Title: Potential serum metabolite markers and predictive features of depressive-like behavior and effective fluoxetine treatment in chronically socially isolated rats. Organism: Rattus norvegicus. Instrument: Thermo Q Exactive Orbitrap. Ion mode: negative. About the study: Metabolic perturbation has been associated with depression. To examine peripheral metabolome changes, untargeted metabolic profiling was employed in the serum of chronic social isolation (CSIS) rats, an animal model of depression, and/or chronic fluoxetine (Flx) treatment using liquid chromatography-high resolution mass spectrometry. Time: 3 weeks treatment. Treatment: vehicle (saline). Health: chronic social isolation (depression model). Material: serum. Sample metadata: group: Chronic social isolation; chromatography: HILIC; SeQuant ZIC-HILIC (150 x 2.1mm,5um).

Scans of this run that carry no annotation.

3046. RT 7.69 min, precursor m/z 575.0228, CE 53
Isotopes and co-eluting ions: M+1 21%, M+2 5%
<pre>
57.0344(2251)
65.0032(605)
78.9193(634)
80.9172(10000)
91.9758(823)
125.0257(2449)
139.0410(418)
152.0124(518)
289.0698(762)
493.0989(4382)
</pre>

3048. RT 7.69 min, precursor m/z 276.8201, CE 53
<pre>
78.9192(4707)
80.9172(10000)
91.9754(4648)
128.9705(3384)
</pre>

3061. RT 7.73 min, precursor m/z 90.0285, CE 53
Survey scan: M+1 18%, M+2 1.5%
<pre>
72.5839(381)
90.0285(10000)
</pre>

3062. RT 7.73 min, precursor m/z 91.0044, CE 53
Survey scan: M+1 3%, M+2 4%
<pre>
50.4758(10000)
54.5810(8862)
80.2339(9771)
</pre>

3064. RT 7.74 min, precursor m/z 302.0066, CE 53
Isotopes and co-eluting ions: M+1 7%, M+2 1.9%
<pre>
60.1293(320)
60.3467(417)
61.3354(357)
68.1045(392)
78.9191(666)
80.9173(10000)
91.9754(591)
103.4028(400)
107.6607(437)
110.6461(434)
</pre>

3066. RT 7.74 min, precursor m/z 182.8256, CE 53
<pre>
78.9192(8345)
80.9173(10000)
91.9744(791)
182.8259(3901)
</pre>

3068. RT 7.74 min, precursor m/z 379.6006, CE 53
<pre>
52.9612(522)
73.8771(572)
80.9172(10000)
91.9768(1089)
99.9536(652)
170.8801(626)
187.2385(739)
298.6834(2649)
354.9980(808)
</pre>

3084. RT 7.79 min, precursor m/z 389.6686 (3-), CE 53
<pre>
80.9172(5679)
91.9743(984)
228.8267(4265)
230.8237(2147)
246.8375(10000)
248.8347(5669)
307.7448(2676)
309.7428(5342)
310.7509(1035)
389.6697(3513)
</pre>

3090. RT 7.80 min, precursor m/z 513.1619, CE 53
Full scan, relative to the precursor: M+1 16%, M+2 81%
<pre>
78.9194(936)
78.9593(10000)
85.0117(735)
91.9770(1737)
128.8924(734)
152.9972(2632)
248.8918(802)
433.2354(2317)
439.9370(783)
490.8159(800)
</pre>

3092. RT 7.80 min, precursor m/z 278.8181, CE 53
<pre>
51.1972(8271)
63.2396(8018)
76.3607(8579)
77.3976(9058)
78.5453(7793)
94.1879(10000)
101.4974(8022)
103.6655(9746)
140.0237(9590)
156.9317(9653)
</pre>

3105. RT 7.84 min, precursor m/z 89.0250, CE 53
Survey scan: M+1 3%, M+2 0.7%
<pre>
71.0140(316)
87.0096(209)
89.0251(10000)
</pre>

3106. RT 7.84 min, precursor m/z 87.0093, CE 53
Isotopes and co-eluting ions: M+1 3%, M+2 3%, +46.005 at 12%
<pre>
52.0544(1777)
54.3275(1776)
57.7586(1881)
87.0095(10000)
</pre>

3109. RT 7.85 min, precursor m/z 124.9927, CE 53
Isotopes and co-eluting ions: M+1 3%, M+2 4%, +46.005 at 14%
<pre>
79.9577(10000)
94.9817(1930)
106.9821(690)
124.9927(5200)
</pre>

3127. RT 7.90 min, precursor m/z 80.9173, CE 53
<pre>
71.9927(68)
80.9172(10000)
</pre>

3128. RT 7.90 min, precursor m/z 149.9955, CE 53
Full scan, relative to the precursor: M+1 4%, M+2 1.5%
<pre>
51.0128(3701)
91.9759(9600)
106.0053(6172)
149.9958(10000)
</pre>

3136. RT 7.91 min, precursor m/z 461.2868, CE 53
<pre>
78.9594(10000)
91.9765(326)
92.8697(213)
140.0132(671)
370.6951(211)
396.8932(225)
461.2864(3086)
</pre>

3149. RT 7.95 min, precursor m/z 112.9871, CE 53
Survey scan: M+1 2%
<pre>
68.9958(10000)
71.0230(553)
100.8575(511)
102.9864(513)
</pre>

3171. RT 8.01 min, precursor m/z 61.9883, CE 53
<pre>
61.9883(10000)
</pre>

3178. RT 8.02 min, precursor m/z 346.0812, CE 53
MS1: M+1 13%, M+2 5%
<pre>
65.9957(7920)
80.0035(8101)
91.9748(8848)
115.0075(7603)
316.8671(10000)
</pre>

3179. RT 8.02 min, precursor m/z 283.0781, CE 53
<pre>
61.9882(6147)
108.0216(6475)
151.0273(10000)
</pre>

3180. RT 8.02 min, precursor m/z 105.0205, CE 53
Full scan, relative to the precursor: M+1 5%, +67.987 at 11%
<pre>
50.0184(582)
59.0136(1125)
72.9933(3726)
75.0090(2546)
105.0206(10000)
</pre>

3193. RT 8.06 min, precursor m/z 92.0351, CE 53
<pre>
53.3934(638)
84.1834(835)
89.6636(732)
92.0353(10000)
</pre>

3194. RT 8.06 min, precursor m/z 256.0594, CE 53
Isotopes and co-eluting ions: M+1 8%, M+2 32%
<pre>
65.5024(4824)
91.9731(10000)
91.9782(6782)
148.8944(5117)
</pre>

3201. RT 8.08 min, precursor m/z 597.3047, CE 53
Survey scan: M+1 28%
<pre>
78.9594(10000)
96.9709(724)
152.9971(1108)
245.0807(699)
281.2486(1798)
384.3200(674)
439.6679(614)
478.6852(666)
501.5902(669)
597.3029(3262)
</pre>

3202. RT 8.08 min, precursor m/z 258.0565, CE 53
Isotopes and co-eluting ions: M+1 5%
<pre>
52.0123(7856)
67.0637(9287)
131.1447(9800)
207.2367(10000)
</pre>

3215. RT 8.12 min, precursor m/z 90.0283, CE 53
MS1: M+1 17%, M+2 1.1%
<pre>
52.0100(305)
90.0286(10000)
</pre>

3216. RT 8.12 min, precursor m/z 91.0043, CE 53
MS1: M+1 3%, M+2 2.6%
<pre>
76.9631(9471)
85.6319(10000)
</pre>

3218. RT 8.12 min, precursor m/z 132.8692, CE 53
<pre>
71.0140(917)
77.0196(640)
109.1040(704)
115.0051(2571)
132.8692(10000)
</pre>

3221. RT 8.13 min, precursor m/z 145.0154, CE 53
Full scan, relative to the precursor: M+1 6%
<pre>
53.6172(5493)
59.6776(5645)
63.1306(5605)
74.2654(6470)
75.8322(6294)
83.2269(5908)
101.0262(10000)
109.0238(7271)
112.4351(7090)
121.6668(6914)
</pre>

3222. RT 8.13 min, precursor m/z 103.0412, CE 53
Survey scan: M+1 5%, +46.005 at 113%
<pre>
57.0343(4736)
59.0137(10000)
73.0296(3079)
75.9412(2006)
103.0412(7275)
</pre>

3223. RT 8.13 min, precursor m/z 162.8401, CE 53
<pre>
68.0560(900)
69.0354(986)
75.9352(1019)
162.8402(10000)
</pre>

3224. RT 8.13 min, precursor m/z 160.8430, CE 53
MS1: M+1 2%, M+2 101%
<pre>
55.5362(1047)
67.2198(873)
72.1996(1031)
82.1008(943)
109.4382(1178)
122.0547(1094)
142.2418(980)
160.8432(10000)
</pre>

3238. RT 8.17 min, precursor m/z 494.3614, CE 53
<pre>
78.9593(10000)
91.9748(3955)
149.1204(1556)
286.0162(1489)
</pre>

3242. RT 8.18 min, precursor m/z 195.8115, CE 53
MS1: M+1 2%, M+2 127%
<pre>
57.3057(1240)
62.4478(1305)
68.2236(1312)
71.2215(1299)
73.8688(1240)
91.9752(1555)
111.5085(1317)
160.5203(1247)
160.8430(10000)
195.8116(4597)
</pre>

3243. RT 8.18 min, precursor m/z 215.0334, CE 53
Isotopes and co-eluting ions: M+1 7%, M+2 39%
<pre>
65.5317(8540)
67.5024(7290)
68.1591(7964)
69.8423(7627)
80.3342(9751)
92.1595(8569)
113.9782(8975)
189.9980(8843)
212.8479(10000)
</pre>

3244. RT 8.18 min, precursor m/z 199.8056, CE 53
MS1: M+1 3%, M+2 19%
<pre>
91.6624(8589)
91.9743(7900)
103.5100(7451)
116.6029(7573)
121.1544(10000)
124.6096(7812)
132.4595(8442)
138.6965(9824)
155.6219(9263)
199.8055(9170)
</pre>

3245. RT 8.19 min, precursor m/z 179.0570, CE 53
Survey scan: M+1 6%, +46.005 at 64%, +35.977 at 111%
<pre>
52.2471(5000)
53.2206(6035)
57.9755(10000)
91.9491(5254)
101.4189(5044)
116.8940(6074)
</pre>

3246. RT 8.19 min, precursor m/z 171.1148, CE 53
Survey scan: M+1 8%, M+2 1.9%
<pre>
64.9029(2307)
68.9786(2109)
70.0742(2185)
91.9750(2211)
117.0636(2600)
153.1045(10000)
171.1150(5410)
</pre>

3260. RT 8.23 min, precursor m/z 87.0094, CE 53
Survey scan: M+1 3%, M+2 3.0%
<pre>
50.3773(2046)
69.3405(1920)
78.4384(1962)
87.0095(10000)
</pre>

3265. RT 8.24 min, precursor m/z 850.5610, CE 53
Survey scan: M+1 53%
<pre>
59.0138(399)
78.9593(8516)
91.9744(1364)
255.2335(1754)
279.2325(1456)
406.9594(466)
590.9577(372)
790.5433(5415)
802.3155(402)
850.5618(10000)
</pre>

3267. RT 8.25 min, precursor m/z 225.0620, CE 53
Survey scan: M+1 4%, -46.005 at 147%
<pre>
68.9683(2402)
91.9726(10000)
91.9791(5132)
125.0061(2996)
</pre>

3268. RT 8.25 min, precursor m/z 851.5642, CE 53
<pre>
78.9594(8477)
91.9738(3071)
253.9119(799)
255.2336(1285)
279.2338(894)
331.2184(891)
446.9179(738)
791.5453(5664)
851.5651(10000)
</pre>

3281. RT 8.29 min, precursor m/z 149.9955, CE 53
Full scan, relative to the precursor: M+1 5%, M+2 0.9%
<pre>
65.9352(3606)
91.9717(10000)
91.9775(8511)
106.0057(7310)
149.9960(4673)
</pre>

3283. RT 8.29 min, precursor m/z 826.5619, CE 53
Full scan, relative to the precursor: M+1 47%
<pre>
78.9594(10000)
91.9770(410)
92.0680(428)
187.9480(394)
255.2331(1375)
256.2361(465)
279.2054(418)
279.2322(2345)
281.2474(1251)
768.5503(4221)
</pre>

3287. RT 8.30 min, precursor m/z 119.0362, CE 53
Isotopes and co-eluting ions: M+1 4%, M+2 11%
<pre>
59.0137(2649)
72.9931(5884)
75.0088(2144)
91.9722(8232)
111.8826(2440)
119.0363(10000)
</pre>

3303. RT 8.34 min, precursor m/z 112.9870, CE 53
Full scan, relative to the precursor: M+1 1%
<pre>
68.9958(10000)
79.0882(1560)
91.9725(3789)
91.9779(3372)
</pre>

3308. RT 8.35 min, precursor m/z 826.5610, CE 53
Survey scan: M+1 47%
<pre>
78.9594(10000)
91.9714(717)
91.9772(1188)
92.0685(544)
168.0432(407)
279.2331(5684)
281.2490(3484)
354.2751(435)
729.2213(411)
768.5548(4976)
</pre>

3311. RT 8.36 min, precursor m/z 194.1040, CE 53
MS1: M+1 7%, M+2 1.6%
<pre>
58.0161(1779)
91.9752(10000)
129.0341(2026)
155.0586(2280)
</pre>

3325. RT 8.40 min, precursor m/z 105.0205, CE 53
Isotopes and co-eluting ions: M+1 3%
<pre>
59.0138(1904)
72.9933(5693)
75.0089(3721)
96.9810(594)
105.0206(10000)
</pre>

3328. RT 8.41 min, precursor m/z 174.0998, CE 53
<pre>
51.9029(463)
75.0133(4128)
156.0765(10000)
174.0999(8989)
</pre>

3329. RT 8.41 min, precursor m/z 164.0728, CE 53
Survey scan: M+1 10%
<pre>
68.9914(579)
72.0091(2025)
73.0127(1032)
78.0551(587)
126.9317(610)
129.0988(624)
146.0884(626)
147.0468(963)
148.0497(10000)
</pre>

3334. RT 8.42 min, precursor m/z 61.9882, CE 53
<pre>
61.9883(10000)
</pre>

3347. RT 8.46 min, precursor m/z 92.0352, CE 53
<pre>
51.3950(520)
63.3417(719)
92.0352(10000)
</pre>

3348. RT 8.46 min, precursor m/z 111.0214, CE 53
<pre>
58.5135(1139)
69.4019(1436)
73.8267(1365)
81.7900(1417)
91.9754(7051)
105.6577(1630)
111.0215(10000)
</pre>

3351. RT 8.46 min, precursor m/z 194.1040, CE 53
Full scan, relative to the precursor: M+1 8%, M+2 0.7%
<pre>
91.9727(10000)
104.9086(3076)
134.0282(3918)
190.2453(3733)
</pre>

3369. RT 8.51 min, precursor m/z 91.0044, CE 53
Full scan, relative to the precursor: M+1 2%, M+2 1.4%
<pre>
76.7000(10000)
</pre>

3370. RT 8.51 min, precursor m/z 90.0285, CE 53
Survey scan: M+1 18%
<pre>
51.5701(214)
54.6933(282)
72.0172(488)
76.2106(264)
76.2604(280)
90.0285(10000)
</pre>

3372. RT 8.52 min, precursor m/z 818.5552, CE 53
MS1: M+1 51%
<pre>
61.9883(1171)
78.9593(10000)
91.0666(612)
171.1037(1122)
255.2340(3267)
256.2369(1426)
277.2180(2500)
278.2209(1296)
296.2303(966)
759.5389(4915)
</pre>

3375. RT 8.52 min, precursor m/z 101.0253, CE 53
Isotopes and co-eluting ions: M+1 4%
<pre>
53.4875(10000)
</pre>

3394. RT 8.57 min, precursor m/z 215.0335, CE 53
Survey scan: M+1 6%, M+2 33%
<pre>
67.0986(6450)
91.9743(7935)
142.9852(7974)
215.0335(10000)
</pre>
